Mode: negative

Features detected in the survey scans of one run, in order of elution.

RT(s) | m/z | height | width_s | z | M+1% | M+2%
1043 | 672.507 | 3.3e1 | 4 | - | - | -
1043 | 656.498 | 3.0e1 | 3 | - | - | -
1043 | 868.682 | 2.8e1 | 8 | - | - | -
1043 | 942.690 | 2.5e1 | 5 | - | - | -
1043 | 1000.776 | 2.1e1 | 5 | - | - | -
1043 | 874.651 | 6.0e1 | 4 | - | - | -
1043 | 1049.747 | 5.7e1 | 6 | - | - | -
1043 | 234.815 | 5.1e1 | 5 | - | - | -
1043 | 933.659 | 4.7e1 | 5 | - | - | -
1043 | 923.675 | 4.6e1 | 7 | - | - | -
1043 | 883.651 | 4.4e1 | 4 | - | - | -
1043 | 1092.769 | 3.8e1 | 4 | - | - | -
1043 | 935.696 | 3.2e1 | 4 | - | - | -
1043 | 891.669 | 3.0e1 | 4 | - | - | -
1043 | 1093.801 | 3.0e1 | 7 | - | - | -
1043 | 882.639 | 2.8e1 | 9 | - | - | -
1043 | 236.814 | 2.7e1 | 6 | - | - | -
1043 | 1106.802 | 2.3e1 | 5 | - | - | -
1044 | 480.337 | 4.6e1 | 7 | - | - | -
1044 | 807.621 | 3.1e1 | 6 | - | - | -
1044 | 827.582 | 2.6e1 | 4 | - | - | -
1044 | 914.685 | 3.5e1 | 7 | - | - | -
1044 | 1008.741 | 3.5e1 | 5 | - | - | -
1044 | 775.605 | 3.5e1 | 5 | - | - | -
1044 | 938.653 | 3.2e1 | 3 | - | - | -
1045 | 773.600 | 3.3e1 | 3 | - | - | -
1045 | 1147.811 | 2.6e1 | 4 | - | - | -
1045 | 293.179 | 2.1e1 | 4 | - | - | -
1045 | 1122.831 | 2.1e1 | 3 | - | - | -
1045 | 1024.737 | 2.0e1 | 5 | - | - | -
1045 | 927.703 | 5.5e1 | 6 | - | - | -
1045 | 860.638 | 2.9e1 | 5 | - | - | -
1045 | 908.676 | 1.9e1 | 3 | - | - | -
1046 | 132.904 | 3.1e1 | 5 | - | - | -
1046 | 799.581 | 2.9e1 | 6 | - | - | -
1046 | 912.679 | 2.8e1 | 6 | - | - | -
1046 | 853.645 | 2.7e1 | 5 | - | - | -
1046 | 1033.767 | 3.8e1 | 5 | - | - | -
1046 | 926.231 | 2.0e1 | 6 | - | - | -
1047 | 1037.765 | 5.3e1 | 15 | - | - | -
